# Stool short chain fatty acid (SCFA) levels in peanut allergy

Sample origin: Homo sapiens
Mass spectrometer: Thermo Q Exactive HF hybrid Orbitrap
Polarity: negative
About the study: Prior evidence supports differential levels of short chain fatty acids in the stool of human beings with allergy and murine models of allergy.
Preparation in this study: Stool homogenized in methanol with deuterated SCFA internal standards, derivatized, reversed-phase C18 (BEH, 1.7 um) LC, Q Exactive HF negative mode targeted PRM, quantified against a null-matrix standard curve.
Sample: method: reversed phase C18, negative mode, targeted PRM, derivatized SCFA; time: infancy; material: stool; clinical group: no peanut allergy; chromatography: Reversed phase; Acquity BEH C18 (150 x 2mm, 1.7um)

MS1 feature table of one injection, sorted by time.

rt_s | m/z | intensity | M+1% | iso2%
342 | 384.8745 | 1.2e4 | - | -
342 | 388.8735 | 1.0e4 | - | -
342 | 159.1015 | 9.0e3 | - | -
342 | 168.9191 | 8.9e3 | - | -
342 | 390.8740 | 8.8e3 | - | -
342 | 195.8100 | 8.3e3 | - | -
342 | 174.9971 | 1.7e4 | - | -
342 | 204.9555 | 1.6e4 | - | -
342 | 233.1165 | 1.6e4 | - | -
342 | 392.8695 | 1.3e4 | - | -
342 | 218.9696 | 1.1e4 | - | -
342 | 277.0018 | 1.0e4 | - | -
342 | 284.9154 | 1.0e4 | - | -
343 | 323.9373 | 2.8e4 | - | -
343 | 169.0495 | 1.3e4 | - | -
343 | 312.8753 | 1.1e4 | - | -
343 | 396.8813 | 2.0e4 | - | -
343 | 201.0759 | 1.6e4 | - | -
343 | 463.8954 | 1.3e4 | - | -
343 | 235.8607 | 9.7e3 | - | -
343 | 297.1526 | 8.9e3 | - | -
343 | 231.8627 | 8.9e3 | - | -
343 | 285.0976 | 7.1e3 | - | -
343 | 174.9137 | 2.1e4 | - | -
343 | 196.3428 | 1.0e4 | - | -
343 | 432.1388 | 1.7e4 | - | -
343 | 301.0747 | 1.3e4 | - | -
343 | 470.8858 | 1.1e4 | - | -
343 | 462.8785 | 8.9e3 | - | -
344 | 333.9662 | 1.7e4 | - | -
344 | 261.0683 | 1.4e4 | - | -
344 | 176.8996 | 1.1e4 | - | -
344 | 316.8964 | 2.5e4 | - | -
344 | 160.9141 | 1.9e4 | - | -
344 | 296.9716 | 1.7e4 | - | -
344 | 356.9235 | 1.7e4 | - | -
344 | 376.9035 | 1.6e4 | - | -
344 | 469.9123 | 1.1e4 | - | -
344 | 433.1325 | 2.5e4 | - | -
344 | 175.9676 | 2.2e4 | - | -
344 | 153.0626 | 1.8e4 | - | -
344 | 162.9113 | 1.8e4 | - | -
344 | 379.9214 | 1.5e4 | - | -
345 | 176.0454 | 2.2e4 | - | -
345 | 224.4858 | 1.8e4 | - | -
345 | 209.8812 | 1.4e4 | - | -
345 | 426.1012 | 1.4e4 | - | -
345 | 179.0642 | 1.3e4 | - | -
345 | 200.1654 | 2.5e4 | - | -
345 | 203.3267 | 2.4e4 | - | -
345 | 384.8840 | 2.2e4 | - | -
345 | 150.0184 | 2.1e4 | - | -
345 | 180.9290 | 1.7e4 | - | -
345 | 249.9180 | 1.5e4 | - | -
345 | 447.0519 | 1.5e4 | - | -
345 | 191.1064 | 1.4e4 | - | -
345 | 325.8617 | 1.4e4 | - | -
345 | 295.9818 | 2.8e4 | - | -
345 | 399.9566 | 2.1e4 | - | -
345 | 174.9960 | 2.1e4 | - | -
345 | 224.9120 | 1.8e4 | - | -
345 | 288.9529 | 1.6e4 | - | -
345 | 240.9242 | 1.5e4 | - | -
345 | 171.9399 | 1.4e4 | - | -
345 | 181.0155 | 1.4e4 | - | -
345 | 307.8898 | 1.3e4 | - | -
346 | 244.0841 | 2.9e4 | - | -
346 | 322.9038 | 2.3e4 | - | -
346 | 427.0947 | 2.2e4 | - | -
346 | 369.9767 | 2.1e4 | - | -
346 | 477.9728 | 2.1e4 | - | -
346 | 294.9739 | 2.0e4 | - | -
346 | 464.8685 | 1.9e4 | - | -
346 | 174.9144 | 1.8e4 | - | -
346 | 263.0475 | 1.7e4 | - | -
346 | 190.8874 | 1.2e4 | - | -
346 | 320.9184 | 2.7e4 | - | -
346 | 396.9378 | 2.7e4 | - | -
346 | 255.0328 | 2.4e4 | - | -
346 | 474.9538 | 2.1e4 | - | -
346 | 372.9955 | 2.0e4 | - | -
346 | 207.0113 | 2.0e4 | - | -
346 | 244.8876 | 2.0e4 | - | -
346 | 291.9552 | 1.9e4 | - | -
346 | 236.0461 | 1.7e4 | - | -
346 | 164.0454 | 1.6e4 | - | -
346 | 191.1070 | 1.4e4 | - | -
346 | 254.9051 | 1.1e4 | - | -
346 | 168.9467 | 9.4e3 | - | -
346 | 198.0290 | 2.2e4 | - | -
346 | 232.9889 | 2.1e4 | - | -
346 | 290.8730 | 2.1e4 | - | -
346 | 215.0917 | 1.9e4 | - | -
346 | 285.9530 | 1.4e4 | - | -
346 | 313.1229 | 1.2e4 | - | -
346 | 216.9364 | 3.0e4 | - | -
346 | 388.0526 | 2.2e4 | - | -
346 | 362.9021 | 2.2e4 | - | -
346 | 350.1830 | 2.1e4 | - | -
346 | 210.9362 | 1.9e4 | - | -
346 | 162.0184 | 1.8e4 | - | -
346 | 188.2233 | 1.6e4 | - | -
346 | 273.0976 | 1.6e4 | - | -
346 | 218.9336 | 1.6e4 | - | -
346 | 154.9453 | 1.4e4 | - | -
346 | 297.9771 | 1.3e4 | - | -
346 | 177.9045 | 1.2e4 | - | -
346 | 286.9694 | 1.2e4 | - | -
346 | 154.9893 | 1.2e4 | - | -
346 | 404.9712 | 1.1e4 | - | -
346 | 270.0728 | 1.0e4 | - | -
347 | 429.1199 | 2.2e4 | - | -
347 | 249.9043 | 2.2e4 | - | -
347 | 250.9642 | 1.8e4 | - | -
347 | 317.8917 | 1.8e4 | - | -
347 | 172.0685 | 1.2e4 | - | -
347 | 185.4059 | 1.1e4 | - | -
347 | 246.9358 | 2.9e4 | - | -
347 | 180.9113 | 1.7e4 | - | -
347 | 207.9179 | 1.5e4 | - | -
347 | 322.8863 | 1.5e4 | - | -
347 | 217.1072 | 1.5e4 | - | -
347 | 194.7754 | 1.3e4 | - | -
347 | 258.0495 | 1.3e4 | - | -
347 | 223.9014 | 1.3e4 | - | -
347 | 170.8698 | 1.2e4 | - | -
348 | 249.9181 | 1.4e4 | - | -
348 | 388.8736 | 7.8e3 | - | -
348 | 454.2568 | 2.4e4 | - | -
348 | 229.8736 | 1.9e4 | - | -
348 | 238.8893 | 1.5e4 | - | -
348 | 275.9056 | 1.3e4 | - | -
348 | 204.8919 | 1.2e4 | - | -
348 | 312.8844 | 1.2e4 | - | -
348 | 247.8896 | 9.7e3 | - | -
348 | 246.9646 | 2.0e4 | - | -
348 | 248.8865 | 1.8e4 | - | -
348 | 315.8633 | 1.1e4 | - | -
348 | 240.9242 | 8.9e3 | - | -
349 | 266.0665 | 2.4e4 | - | -
349 | 256.0377 | 1.8e4 | - | -
349 | 292.9085 | 1.7e4 | - | -
349 | 194.9456 | 1.6e4 | - | -
349 | 176.8162 | 1.3e4 | - | -
349 | 227.0530 | 1.3e4 | - | -
349 | 242.8743 | 9.4e3 | - | -
349 | 411.8931 | 9.2e3 | - | -
349 | 199.0015 | 8.2e3 | - | -
349 | 203.0916 | 7.7e3 | - | -
349 | 237.9554 | 7.6e3 | - | -
349 | 150.8854 | 7.6e3 | - | -
349 | 182.9450 | 7.5e3 | - | -
349 | 298.8869 | 2.0e4 | - | -
349 | 345.9012 | 1.5e4 | - | -
349 | 362.8738 | 1.4e4 | - | -
349 | 288.9142 | 1.2e4 | - | -
349 | 279.9542 | 1.1e4 | - | -
349 | 259.0564 | 9.6e3 | - | -
349 | 447.1758 | 8.2e3 | - | -
349 | 401.1703 | 2.2e4 | - | -
349 | 188.9322 | 1.4e4 | - | -
349 | 356.9235 | 1.3e4 | - | -
349 | 189.0759 | 1.3e4 | - | -
349 | 186.1125 | 9.5e3 | - | -
349 | 307.8555 | 9.3e3 | - | -
349 | 337.8885 | 9.2e3 | - | -
349 | 209.9181 | 7.9e3 | - | -
349 | 272.8894 | 1.5e4 | - | -
349 | 256.8946 | 1.4e4 | - | -
349 | 244.9596 | 1.3e4 | - | -
349 | 350.9232 | 1.2e4 | - | -
349 | 430.8599 | 1.0e4 | - | -
349 | 470.8854 | 8.9e3 | - | -
349 | 213.0372 | 8.8e3 | - | -
349 | 246.9229 | 8.0e3 | - | -
349 | 261.8505 | 8.0e3 | - | -
350 | 298.9431 | 2.1e4 | - | -
350 | 249.9341 | 1.9e4 | - | -
350 | 150.9456 | 1.5e4 | - | -
350 | 295.0252 | 9.2e3 | - | -
350 | 433.8362 | 8.6e3 | - | -
350 | 343.8931 | 6.8e3 | - | -
350 | 174.9135 | 1.8e4 | - | -
350 | 388.8907 | 1.4e4 | - | -
350 | 160.8915 | 1.0e4 | - | -
350 | 424.9110 | 8.7e3 | - | -
350 | 158.8917 | 7.4e3 | - | -
350 | 184.8888 | 7.2e3 | - | -
350 | 222.9187 | 7.0e3 | - | -
350 | 201.9315 | 6.5e3 | - | -
350 | 199.9388 | 1.8e4 | - | -
350 | 392.8694 | 1.3e4 | - | -
350 | 173.0445 | 8.7e3 | - | -
350 | 200.1281 | 8.4e3 | - | -
351 | 166.0134 | 1.2e4 | - | -
351 | 385.9383 | 8.6e3 | - | -
351 | 168.9468 | 7.2e3 | - | -
351 | 452.8710 | 6.8e3 | - | -
351 | 429.8590 | 1.5e4 | - | -
351 | 305.9172 | 9.8e3 | - | -
351 | 383.8509 | 9.6e3 | - | -
351 | 208.0719 | 1.2e4 | - | -
351 | 159.8927 | 9.2e3 | - | -
351 | 236.9358 | 6.9e3 | - | -
351 | 231.0868 | 8.2e3 | - | -
351 | 387.8757 | 7.2e3 | - | -
352 | 160.8408 | 1.6e4 | - | -
352 | 352.8727 | 9.6e3 | - | -
352 | 194.9361 | 7.3e3 | - | -
352 | 369.8604 | 8.6e3 | - | -
352 | 234.1574 | 8.3e3 | - | -
352 | 268.9204 | 8.1e3 | - | -
352 | 313.8801 | 7.7e3 | - | -
352 | 209.0117 | 7.1e3 | - | -
352 | 220.9232 | 7.0e3 | - | -
352 | 263.8889 | 1.0e4 | - | -
352 | 317.1237 | 7.3e3 | - | -
352 | 191.9310 | 6.7e3 | - | -
352 | 325.9007 | 1.6e4 | - | -
352 | 171.9400 | 1.1e4 | - | -
352 | 200.9396 | 1.0e4 | - | -
352 | 181.9308 | 6.9e3 | - | -
353 | 168.9474 | 9.5e3 | - | -
353 | 301.0747 | 7.2e3 | - | -
353 | 163.9402 | 6.8e3 | - | -
353 | 272.8799 | 6.5e3 | - | -
353 | 369.9052 | 9.9e3 | - | -
353 | 198.9218 | 6.7e3 | - | -
353 | 173.0445 | 6.6e3 | - | -
354 | 426.8477 | 7.6e3 | - | -
354 | 380.1393 | 1.7e4 | - | -
354 | 189.8697 | 1.1e4 | - | -
354 | 417.9244 | 7.9e3 | - | -
354 | 373.9046 | 6.8e3 | - | -
354 | 174.9960 | 1.8e4 | - | -
354 | 282.9493 | 8.5e3 | - | -
354 | 252.0985 | 8.3e3 | - | -
354 | 390.8915 | 7.5e3 | - | -
354 | 241.1076 | 7.0e3 | - | -
354 | 352.8727 | 6.3e3 | - | -
354 | 187.8726 | 1.5e4 | - | -
354 | 312.9349 | 7.9e3 | - | -
354 | 322.8925 | 7.7e3 | - | -
354 | 228.0410 | 7.4e3 | - | -
354 | 175.0601 | 7.2e3 | - | -
354 | 245.8925 | 7.1e3 | - | -
354 | 186.1125 | 7.1e3 | - | -
355 | 308.9115 | 6.7e3 | - | -
355 | 390.8740 | 8.4e3 | - | -
355 | 301.9052 | 6.5e3 | - | -
355 | 315.8770 | 6.4e3 | - | -
355 | 255.8216 | 1.9e4 | - | -
355 | 265.9273 | 9.8e3 | - | -
355 | 259.8157 | 7.7e3 | - | -
355 | 295.8813 | 7.5e3 | - | -
355 | 341.9052 | 6.8e3 | - | -
355 | 274.9599 | 6.8e3 | - | -
355 | 151.0388 | 6.8e3 | - | -
356 | 301.9178 | 1.5e4 | - | -
356 | 325.1838 | 1.3e4 | - | -
356 | 250.1443 | 1.2e4 | - | -
356 | 197.8070 | 9.0e3 | - | -
356 | 231.8626 | 8.8e3 | - | -
356 | 317.9215 | 6.8e3 | - | -
356 | 383.8510 | 6.7e3 | - | -
356 | 188.8866 | 6.4e3 | - | -
356 | 267.8476 | 1.6e4 | - | -
356 | 180.9297 | 1.1e4 | - | -
356 | 195.8100 | 6.6e3 | - | -
356 | 210.9828 | 9.1e3 | - | -
356 | 384.8745 | 7.6e3 | - | -
356 | 213.0372 | 7.5e3 | - | -
357 | 174.9143 | 1.7e4 | - | -
357 | 266.9941 | 8.6e3 | - | -
357 | 187.9408 | 7.4e3 | - | -
357 | 326.8791 | 7.2e3 | - | -
357 | 203.8435 | 7.1e3 | - | -
357 | 265.9101 | 8.6e3 | - | -
357 | 235.8621 | 7.4e3 | - | -
357 | 416.2412 | 8.1e3 | - | -
357 | 189.1315 | 7.7e3 | - | -
357 | 246.9228 | 6.4e3 | - | -
358 | 341.0886 | 1.1e4 | - | -
358 | 163.0389 | 7.1e3 | - | -
358 | 200.9968 | 2.1e4 | - | -
358 | 235.9903 | 9.9e3 | - | -
358 | 340.0894 | 8.7e3 | - | -
358 | 385.9384 | 7.7e3 | - | -
358 | 181.9308 | 7.3e3 | - | -
358 | 197.9222 | 7.3e3 | - | -
358 | 250.0464 | 7.3e3 | - | -
358 | 390.8914 | 7.2e3 | - | -
358 | 312.8752 | 7.1e3 | - | -
358 | 287.9053 | 7.1e3 | - | -
358 | 234.1574 | 7.1e3 | - | -
358 | 301.0746 | 7.1e3 | - | -
359 | 243.0869 | 1.2e4 | - | -
359 | 411.8543 | 9.0e3 | - | -
359 | 238.8705 | 8.9e3 | - | -
359 | 295.8812 | 7.2e3 | - | -
359 | 204.9658 | 6.6e3 | - | -
359 | 176.8996 | 8.6e3 | - | -
359 | 196.9210 | 6.7e3 | - | -
359 | 313.8801 | 6.3e3 | - | -
359 | 168.9474 | 8.4e3 | - | -
359 | 356.1207 | 1.3e4 | - | -
359 | 243.9555 | 1.1e4 | - | -
359 | 462.8785 | 7.9e3 | - | -
359 | 329.1016 | 6.9e3 | - | -
359 | 187.8878 | 6.4e3 | - | -
360 | 399.9193 | 1.3e4 | - | -
360 | 180.9289 | 1.1e4 | - | -
360 | 273.0977 | 9.7e3 | - | -
360 | 293.1252 | 1.8e4 | - | -
360 | 339.9079 | 1.4e4 | - | -
360 | 323.9000 | 6.7e3 | - | -
360 | 236.0670 | 1.9e4 | - | -
360 | 224.9121 | 1.4e4 | - | -
360 | 222.9187 | 8.5e3 | - | -
360 | 247.8896 | 8.3e3 | - | -
360 | 198.9218 | 7.8e3 | - | -
360 | 168.9474 | 7.2e3 | - | -
360 | 226.9000 | 6.5e3 | - | -
361 | 174.9138 | 1.8e4 | - | -
361 | 240.9103 | 1.2e4 | - | -
361 | 352.9117 | 8.9e3 | - | -
361 | 219.8447 | 7.6e3 | - | -
361 | 222.0513 | 7.4e3 | - | -
361 | 219.8619 | 1.2e4 | - | -
361 | 424.9109 | 7.0e3 | - | -
361 | 366.9302 | 6.5e3 | - | -
361 | 433.8362 | 6.5e3 | - | -
361 | 173.0445 | 6.5e3 | - | -
361 | 265.8505 | 2.3e4 | - | -
361 | 388.0526 | 1.1e4 | - | -
361 | 360.1310 | 7.0e3 | - | -
361 | 158.8917 | 7.0e3 | - | -
361 | 242.8742 | 6.3e3 | - | -
362 | 265.1303 | 1.1e4 | - | -
362 | 466.0685 | 8.0e3 | - | -
362 | 295.0252 | 7.6e3 | - | -
362 | 259.1183 | 7.1e3 | - | -
362 | 383.8509 | 6.8e3 | - | -
362 | 175.0600 | 6.5e3 | - | -
362 | 357.0837 | 1.7e4 | - | -
362 | 336.1673 | 1.5e4 | - | -
362 | 168.8351 | 8.7e3 | - | -
362 | 452.8713 | 7.1e3 | - | -
363 | 181.0157 | 1.2e4 | - | -
363 | 350.9232 | 9.7e3 | - | -
363 | 179.0339 | 9.0e3 | - | -
363 | 197.9222 | 8.9e3 | - | -
363 | 197.8070 | 8.2e3 | - | -
363 | 447.2107 | 8.1e3 | - | -
363 | 154.0133 | 7.4e3 | - | -
363 | 187.9104 | 6.8e3 | - | -
363 | 168.9475 | 8.7e3 | - | -
363 | 291.8741 | 7.3e3 | - | -
363 | 152.8824 | 6.9e3 | - | -
363 | 162.8379 | 1.6e4 | - | -
363 | 366.8744 | 8.8e3 | - | -
363 | 261.8505 | 8.2e3 | - | -
363 | 308.9115 | 6.3e3 | - | -
364 | 470.8855 | 7.6e3 | - | -
364 | 213.0761 | 7.4e3 | - | -
364 | 464.8685 | 6.5e3 | - | -
364 | 180.9297 | 1.1e4 | - | -
364 | 400.9089 | 9.1e3 | - | -
364 | 245.8925 | 7.5e3 | - | -
364 | 222.9187 | 6.8e3 | - | -
364 | 294.0729 | 1.8e4 | - | -
364 | 231.0868 | 8.4e3 | - | -
365 | 187.8878 | 6.4e3 | - | -
365 | 257.9838 | 7.3e3 | - | -
365 | 152.9242 | 6.8e3 | - | -
365 | 301.9051 | 6.7e3 | - | -
365 | 373.1323 | 7.0e3 | - | -
365 | 488.8280 | 6.5e3 | - | -
365 | 240.9935 | 1.0e4 | - | -
365 | 266.9941 | 9.1e3 | - | -
365 | 168.9475 | 8.2e3 | - | -
365 | 273.1340 | 8.0e3 | - | -
365 | 269.0486 | 7.9e3 | - | -
365 | 267.9233 | 7.7e3 | - | -
365 | 268.9203 | 6.9e3 | - | -
365 | 285.0976 | 6.4e3 | - | -
366 | 266.0779 | 7.4e3 | - | -
366 | 186.1125 | 7.2e3 | - | -
366 | 215.0666 | 7.1e3 | - | -
366 | 291.8646 | 6.4e3 | - | -
366 | 398.8859 | 6.5e3 | - | -
366 | 174.9144 | 1.7e4 | - | -
366 | 153.9955 | 1.7e4 | - | -
366 | 452.8714 | 7.5e3 | - | -
366 | 282.9493 | 7.2e3 | - | -
367 | 187.0133 | 8.7e3 | - | -
367 | 220.9232 | 6.9e3 | - | -
367 | 274.9598 | 6.4e3 | - | -
367 | 384.8931 | 9.1e3 | - | -
367 | 204.9658 | 7.0e3 | - | -
